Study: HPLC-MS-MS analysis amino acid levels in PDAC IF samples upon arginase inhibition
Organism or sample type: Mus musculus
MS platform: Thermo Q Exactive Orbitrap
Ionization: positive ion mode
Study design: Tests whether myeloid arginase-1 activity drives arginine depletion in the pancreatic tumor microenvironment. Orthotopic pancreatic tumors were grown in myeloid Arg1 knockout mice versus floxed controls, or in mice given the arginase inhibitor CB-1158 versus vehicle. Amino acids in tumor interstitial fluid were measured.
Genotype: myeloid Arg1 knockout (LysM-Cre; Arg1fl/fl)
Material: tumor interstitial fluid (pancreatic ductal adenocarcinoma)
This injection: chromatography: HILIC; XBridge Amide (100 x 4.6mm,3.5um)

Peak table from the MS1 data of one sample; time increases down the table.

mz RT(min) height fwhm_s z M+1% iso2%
434.891 10.71 9.7e4 8 - - -
185.165 10.71 8.6e4 86 - - -
170.057 10.71 5.8e4 40 - - -
375.223 10.71 5.1e4 13 - - -
326.095 10.71 4.4e4 37 - - -
93.065 10.71 3.2e4 12 - - -
242.642 10.74 2.7e5 16 - - -
484.275 10.74 2.0e5 18 - - -
184.099 10.74 6.1e4 5 - - -
183.988 10.74 5.3e4 34 - - -
258.662 10.74 5.3e4 22 - - -
417.864 10.74 4.4e4 6 - - -
128.107 10.74 3.2e4 78 - - -
148.060 10.76 1.4e5 81 - - -
108.057 10.76 4.8e4 16 - - -
138.055 10.76 3.9e4 67 - - -
112.062 10.79 4.2e4 37 - - -
243.143 10.81 6.7e4 13 - - -
227.234 10.86 8.7e4 62 - - -
146.982 10.86 5.4e4 19 - - -
487.097 10.86 4.4e4 34 - - -
173.021 10.86 3.3e4 42 - - -
200.023 10.86 3.3e4 47 - - -
367.138 10.88 7.7e5 34 1 13 -
399.143 10.88 5.6e5 19 - - -
325.092 10.88 5.5e5 37 - - -
228.207 10.88 4.5e5 37 1 13 -
317.055 10.88 4.5e5 81 - - -
156.077 10.88 2.3e5 70 - - -
308.090 10.88 2.1e5 79 - - -
348.069 10.88 1.4e5 72 - - -
259.985 10.88 1.4e5 48 - - -
125.000 10.88 1.3e5 46 - - -
363.047 10.88 9.6e4 43 - - -
405.094 10.88 7.7e4 21 - - -
266.234 10.88 7.5e4 49 - - -
258.110 10.88 7.2e4 36 - - -
284.032 10.88 6.1e4 45 - - -
185.243 10.88 5.7e4 8 - - -
96.928 10.88 4.7e4 78 - - -
485.278 10.88 4.7e4 17 - - -
281.985 10.88 4.6e4 46 - - -
245.114 10.88 4.1e4 73 - - -
108.057 10.88 3.7e4 25 - - -
120.080 10.88 3.4e4 66 - - -
166.097 10.88 3.4e4 78 - - -
134.045 10.88 3.3e4 33 - - -
184.064 10.91 4.8e5 46 - - -
184.080 10.91 4.0e5 39 - - -
184.086 10.91 9.6e4 9 - - -
415.210 10.91 4.1e4 81 - - -
110.071 10.91 3.9e4 87 - - -
83.058 10.91 3.7e4 65 - - -
297.587 10.91 3.5e4 18 - - -
137.107 10.91 3.2e4 65 - - -
217.155 10.94 9.8e4 19 - - -
184.103 10.94 7.4e4 12 - - -
184.054 10.94 5.0e4 17 - - -
243.099 10.94 4.9e4 85 - - -
161.128 10.94 3.4e4 38 - - -
123.084 10.94 3.3e4 72 - - -
60.045 10.96 8.3e5 271 - - -
184.084 10.96 2.2e5 32 - - -
185.070 10.96 1.8e5 48 - - -
400.147 10.96 1.1e5 15 - - -
229.229 10.96 9.1e4 69 - - -
227.211 10.96 7.7e4 82 - - -
130.050 10.96 7.1e4 87 - - -
357.122 10.96 7.1e4 20 - - -
298.096 10.96 6.9e4 25 - - -
261.130 10.96 6.4e4 45 - - -
225.168 10.96 4.6e4 21 - - -
227.238 10.96 4.1e4 47 - - -
98.984 10.96 3.7e4 54 - - -
262.050 10.99 2.0e5 50 - - -
164.074 10.99 1.9e5 23 - - -
184.060 10.99 1.1e5 28 - - -
248.170 10.99 5.6e4 90 - - -
176.139 10.99 4.5e4 63 - - -
318.059 10.99 4.4e4 34 - - -
184.180 10.99 4.2e4 96 - - -
300.006 10.99 3.6e4 42 - - -
357.961 10.99 3.5e4 48 - - -
241.049 10.99 3.4e4 57 - - -
184.101 11.11 8.9e4 27 - - -
328.208 11.14 3.7e4 47 - - -
182.916 11.16 5.1e4 18 - - -
422.195 11.16 3.8e4 62 - - -
172.119 11.16 3.8e4 66 - - -
123.055 11.21 9.4e5 24 - - -
227.213 11.21 5.6e4 20 - - -
324.158 11.21 4.2e4 51 - - -
293.098 11.26 3.4e4 39 - - -
155.087 11.29 8.1e4 59 - - -
184.102 11.29 5.1e4 14 - - -
395.195 11.29 4.5e4 63 - - -
184.047 11.29 3.8e4 29 - - -
149.128 11.31 2.1e5 17 - - -
345.077 11.31 5.5e4 47 - - -
222.196 11.31 4.6e4 39 - - -
302.243 11.31 4.5e4 53 - - -
225.132 11.31 3.9e4 29 - - -
145.097 11.34 6.7e4 97 - - -
355.011 11.34 4.8e4 69 - - -
221.149 11.37 3.4e4 30 - - -
184.065 11.39 1.8e5 30 - - -
241.106 11.39 3.2e4 30 - - -
351.157 11.42 3.9e4 54 - - -
315.067 11.44 4.0e4 81 - - -
222.054 11.44 3.2e4 42 - - -
117.113 11.47 2.4e5 66 - - -
153.090 11.47 2.3e5 66 - - -
128.126 11.54 8.1e4 51 - - -
332.047 11.54 3.5e4 51 - - -
123.055 11.57 9.3e5 16 - - -
184.066 11.57 1.8e5 42 - - -
177.087 11.57 3.4e4 50 - - -
215.212 11.57 3.2e4 35 - - -
204.147 11.59 9.8e4 16 - - -
168.139 11.59 6.6e4 35 - - -
217.229 11.59 3.3e4 33 - - -
158.129 11.64 3.7e4 13 - - -
60.045 11.67 8.5e5 10 - - -
281.126 11.67 2.1e5 29 - - -
279.686 11.67 1.1e5 35 2 36 -
303.108 11.67 1.0e5 27 - - -
345.154 11.67 9.7e4 24 - - -
320.004 11.67 7.7e4 21 - - -
383.111 11.67 5.7e4 37 - - -
443.131 11.67 4.3e4 12 - - -
459.105 11.67 3.9e4 16 - - -
122.079 11.69 3.8e5 10 - - -
198.161 11.69 2.2e5 32 - - -
140.063 11.69 1.1e5 7 - - -
456.156 11.69 1.1e5 26 - - -
140.153 11.69 1.0e5 9 - - -
341.064 11.69 5.2e4 21 - - -
140.077 11.69 4.6e4 18 - - -
376.341 11.69 4.2e4 91 - - -
185.176 11.69 3.8e4 39 - - -
335.978 11.69 3.7e4 28 - - -
89.071 11.69 3.6e4 45 - - -
122.088 11.71 4.0e5 22 - - -
139.339 11.71 1.6e5 7 - - -
301.152 11.71 1.4e5 21 - - -
421.148 11.71 6.7e4 18 - - -
140.132 11.71 5.4e4 18 - - -
122.075 11.71 5.4e4 19 - - -
140.084 11.71 4.9e4 28 - - -
319.082 11.71 4.2e4 22 - - -
140.155 11.71 3.9e4 13 - - -
321.130 11.71 3.6e4 16 - - -
140.150 11.71 3.4e4 9 - - -
189.134 11.74 9.0e5 25 1 9 -
162.090 11.74 6.2e5 26 - - -
101.107 11.74 2.8e5 43 - - -
140.089 11.74 2.4e5 13 - - -
122.100 11.74 1.5e5 13 - - -
298.022 11.74 1.2e5 26 - - -
122.069 11.74 9.0e4 32 - - -
104.087 11.74 7.7e4 34 - - -
122.072 11.74 7.6e4 15 - - -
122.103 11.74 6.7e4 18 - - -
112.076 11.74 4.4e4 22 - - -
140.100 11.77 4.0e5 19 - - -
140.098 11.77 2.4e5 24 - - -
140.164 11.77 1.5e5 12 - - -
361.128 11.77 1.1e5 24 - - -
399.166 11.77 1.0e5 22 - - -
163.111 11.77 1.0e5 28 - - -
139.336 11.77 9.9e4 7 - - -
214.647 11.77 7.5e4 19 - - -
260.066 11.77 7.3e4 26 - - -
301.190 11.77 7.1e4 21 - - -
105.066 11.77 5.7e4 13 - - -
322.169 11.77 4.5e4 21 - - -
324.177 11.77 4.0e4 18 - - -
122.121 11.77 4.0e4 18 - - -
418.243 11.77 3.7e4 27 - - -
140.103 11.79 9.6e5 24 - - -
140.096 11.79 2.5e5 12 - - -
140.120 11.79 2.1e5 22 - - -
122.110 11.79 1.0e5 7 - - -
122.077 11.79 8.5e4 26 - - -
187.107 11.79 3.2e4 45 - - -
216.019 11.81 1.6e5 26 - - -
74.072 11.81 1.4e5 22 - - -
339.146 11.81 1.2e5 22 - - -
428.286 11.81 9.7e4 19 - - -
138.101 11.81 9.0e4 19 - - -
141.112 11.81 8.0e4 18 - - -
375.122 11.81 7.3e4 25 - - -
272.197 11.81 7.1e4 18 - - -
180.062 11.81 5.7e4 22 - - -
397.104 11.81 4.9e4 15 - - -
268.163 11.81 4.8e4 21 - - -
142.122 11.81 4.2e4 137 - - -
134.094 11.81 4.1e4 22 - - -
409.182 11.81 3.7e4 15 - - -
177.060 11.81 3.5e4 19 - - -
124.075 11.81 3.4e4 21 - - -
276.040 11.81 3.4e4 32 - - -
323.173 11.84 9.0e5 25 - - -
123.055 11.84 8.5e5 18 - - -
178.064 11.84 7.5e5 24 - - -
121.094 11.84 7.1e5 32 - - -
115.086 11.84 6.4e5 50 - - -
205.154 11.84 5.6e5 32 1 11 -
200.045 11.84 5.5e5 31 - - -
121.087 11.84 4.6e5 25 - - -
199.142 11.84 1.6e5 22 - - -
282.048 11.84 8.8e4 25 - - -
437.122 11.84 5.5e4 16 - - -
121.458 11.84 5.4e4 15 - - -
77.027 11.84 4.9e4 34 - - -
377.101 11.84 4.7e4 19 - - -
247.177 11.84 4.7e4 21 - - -
284.136 11.84 4.5e4 16 - - -
229.094 11.84 4.4e4 16 - - -
258.004 11.84 4.3e4 58 - - -
212.160 11.84 4.2e4 19 - - -
171.113 11.84 3.8e4 84 - - -
359.148 11.84 3.5e4 19 - - -
87.092 11.84 3.4e4 64 - - -
102.066 11.84 3.4e4 13 - - -
210.266 11.84 3.3e4 24 - - -
139.338 11.86 1.6e5 10 - - -
140.882 11.86 1.5e5 7 - - -
470.144 11.86 5.7e4 22 - - -
121.459 11.86 5.6e4 10 - - -
122.715 11.86 5.5e4 16 - - -
91.083 11.86 5.4e4 40 - - -
252.144 11.86 4.6e4 49 - - -
316.162 11.86 3.7e4 22 - - -
93.065 11.86 3.5e4 66 - - -
129.105 11.86 3.5e4 12 - - -
240.038 11.86 3.4e4 26 - - -
137.107 11.86 3.3e4 10 - - -
140.165 11.89 1.5e5 28 - - -
140.884 11.89 1.3e5 18 - - -
175.109 11.89 1.0e5 26 - - -
140.129 11.89 9.4e4 19 - - -
185.116 11.89 9.3e4 27 - - -
278.205 11.89 7.0e4 21 - - -
93.099 11.89 4.2e4 32 - - -
96.056 11.89 4.0e4 95 - - -
134.117 11.89 3.5e4 85 - - -
141.109 11.89 3.3e4 18 - - -
210.149 11.89 3.2e4 28 - - -
122.101 11.91 1.7e5 34 - - -
139.340 11.91 9.8e4 16 - - -
248.186 11.91 7.0e4 21 - - -
152.107 11.91 6.7e4 19 - - -
309.165 11.91 5.4e4 25 - - -
246.194 11.91 4.8e4 9 - - -
184.097 11.91 4.4e4 25 - - -
122.132 11.91 4.1e4 16 - - -
140.886 11.94 5.7e4 18 - - -
261.200 11.96 1.4e5 24 - - -
294.227 11.96 6.2e4 28 - - -
138.116 11.96 4.7e4 87 - - -
122.039 11.96 4.4e4 31 - - -
140.064 11.96 3.8e4 36 - - -
225.081 11.96 3.4e4 27 - - -
140.127 11.99 2.3e5 25 - - -
140.091 11.99 1.2e5 16 - - -
179.128 11.99 8.3e4 24 - - -
359.255 11.99 5.5e4 24 - - -
193.131 11.99 3.9e4 18 - - -
175.126 12.01 1.8e5 22 - - -
116.090 12.01 3.9e4 46 - - -
70.065 12.03 3.3e5 16 - - -
147.108 12.03 1.4e5 28 - - -
140.052 12.03 8.3e4 16 - - -
151.086 12.03 3.6e4 10 - - -
233.078 12.03 3.6e4 16 - - -
154.123 12.06 6.8e5 33 - - -
84.081 12.06 4.3e5 13 - - -
207.109 12.06 3.9e5 33 - - -
368.192 12.06 1.2e5 21 - - -
207.050 12.06 1.1e5 31 - - -
136.100 12.06 1.0e5 33 - - -
137.116 12.06 9.6e4 28 - - -
158.092 12.06 8.9e4 31 - - -
301.168 12.06 6.5e4 28 - - -
199.091 12.06 6.3e4 19 - - -
243.157 12.06 5.9e4 18 - - -
184.130 12.08 4.5e5 28 - - -
223.083 12.08 3.8e5 31 - - -
154.130 12.08 1.5e5 30 - - -
286.213 12.08 1.1e5 25 - - -
359.238 12.08 1.0e5 22 - - -
330.177 12.08 7.9e4 28 - - -
140.061 12.08 5.9e4 19 - - -
227.233 12.08 5.0e4 80 - - -
349.230 12.08 4.9e4 21 - - -
338.192 12.08 3.8e4 28 - - -
228.232 12.08 3.4e4 24 - - -
176.116 12.11 3.5e5 30 - - -
197.100 12.11 3.1e5 37 - - -
213.074 12.11 3.0e5 34 1 7 -
185.135 12.11 2.1e5 27 - - -
148.110 12.11 1.5e5 28 - - -
187.131 12.11 1.3e5 31 - - -
358.184 12.11 9.8e4 28 - - -
155.133 12.11 8.8e4 24 - - -
157.131 12.11 4.8e4 28 - - -
324.227 12.11 4.5e4 24 - - -
181.170 12.11 4.4e4 12 - - -
177.109 12.11 4.3e4 18 - - -
130.091 12.11 3.8e4 19 - - -
185.099 12.11 3.7e4 18 - - -
84.081 12.13 4.9e5 6 - - -
90.094 12.13 1.5e5 42 - - -
155.120 12.13 7.6e4 30 - - -
190.156 12.13 7.4e4 22 - - -
147.105 12.13 5.6e4 31 - - -
434.311 12.13 3.8e4 10 - - -
141.048 12.13 3.6e4 18 - - -
167.103 12.18 1.1e5 22 - - -
169.095 12.18 6.9e4 46 - - -
189.167 12.18 6.5e4 24 - - -
185.156 12.18 4.5e4 25 - - -
136.076 12.18 3.4e4 13 - - -
161.135 12.18 3.3e4 18 - - -
144.102 12.21 1.3e5 38 - - -
191.076 12.21 9.3e4 40 - - -
215.064 12.21 5.6e4 27 - - -
415.210 12.21 5.0e4 46 - - -
186.133 12.21 4.9e4 31 - - -
129.074 12.21 3.8e4 27 - - -
122.964 12.21 3.8e4 57 - - -
183.120 12.21 3.7e4 22 - - -
175.116 12.23 4.4e5 14 - - -
141.114 12.23 1.1e5 9 - - -
184.064 12.23 6.5e4 16 - - -
235.056 12.23 4.9e4 28 - - -
224.276 12.23 4.5e4 65 - - -
140.102 12.26 3.9e5 22 - - -
147.117 12.26 1.0e5 25 - - -
155.132 12.26 7.2e4 25 - - -
288.131 12.26 3.2e4 27 - - -
369.248 12.28 3.9e5 24 1 18 -
185.136 12.28 1.5e5 27 - - -
175.127 12.28 1.2e5 23 - - -
184.081 12.28 6.1e4 23 - - -
123.055 12.30 9.2e5 12 - - -
185.139 12.30 8.1e4 23 - - -
122.102 12.30 6.8e4 22 - - -
245.065 12.30 5.6e4 40 - - -
140.051 12.30 4.0e4 30 - - -
65.019 12.30 3.9e4 35 - - -
185.140 12.30 3.5e4 18 - - -
175.130 12.30 3.5e4 26 - - -
80.049 12.33 7.6e4 48 - - -
175.112 12.36 1.4e5 18 - - -
140.103 12.38 2.5e5 30 - - -
185.119 12.38 1.4e5 21 - - -
273.978 12.41 4.2e4 81 - - -
418.242 12.41 3.2e4 65 - - -
375.097 12.43 3.4e4 45 - - -
209.128 12.48 4.3e4 21 - - -
175.129 12.51 8.0e4 36 - - -
122.102 12.51 5.1e4 35 - - -
227.234 12.51 5.0e4 55 - - -
320.004 12.51 3.2e4 47 - - -
184.065 12.56 5.4e4 32 - - -
184.066 12.56 4.6e4 17 - - -
325.160 12.61 1.9e5 24 1 14 -
255.217 12.64 8.3e4 47 - - -
123.055 12.66 8.4e5 24 - - -
140.090 12.66 3.5e4 48 - - -
140.143 12.78 4.4e4 46 - - -
175.144 12.81 7.4e5 26 1 8 -
193.154 12.81 4.3e4 18 - - -
155.087 12.89 6.2e4 101 - - -
251.199 12.91 5.5e4 38 - - -
117.113 12.96 1.5e5 110 - - -
140.102 12.99 7.6e4 25 - - -
138.116 12.99 3.2e4 57 - - -
159.149 13.04 7.5e4 58 - - -
298.187 13.07 7.1e4 31 - - -
123.055 13.30 7.7e5 7 - - -
153.090 13.30 1.8e5 98 - - -
206.653 13.30 4.6e4 35 - - -
123.055 13.37 7.6e5 14 - - -
230.197 13.37 1.4e5 51 - - -
227.233 13.37 4.6e4 55 - - -
351.157 13.37 4.1e4 115 - - -
206.152 13.45 2.2e5 26 - - -
227.213 13.48 3.8e4 46 - - -
227.234 13.65 4.5e4 58 - - -
123.055 13.71 6.8e5 12 - - -
79.990 13.81 7.6e5 89 - - -
123.055 13.81 6.6e5 17 - - -
132.077 13.89 4.7e4 6 - - -
320.217 14.14 4.6e4 34 - - -
79.990 14.32 8.7e5 31 - - -
346.331 14.50 3.1e5 29 1 24 -
318.300 14.50 8.0e4 32 1 21 -
372.346 14.50 4.8e4 31 - - -
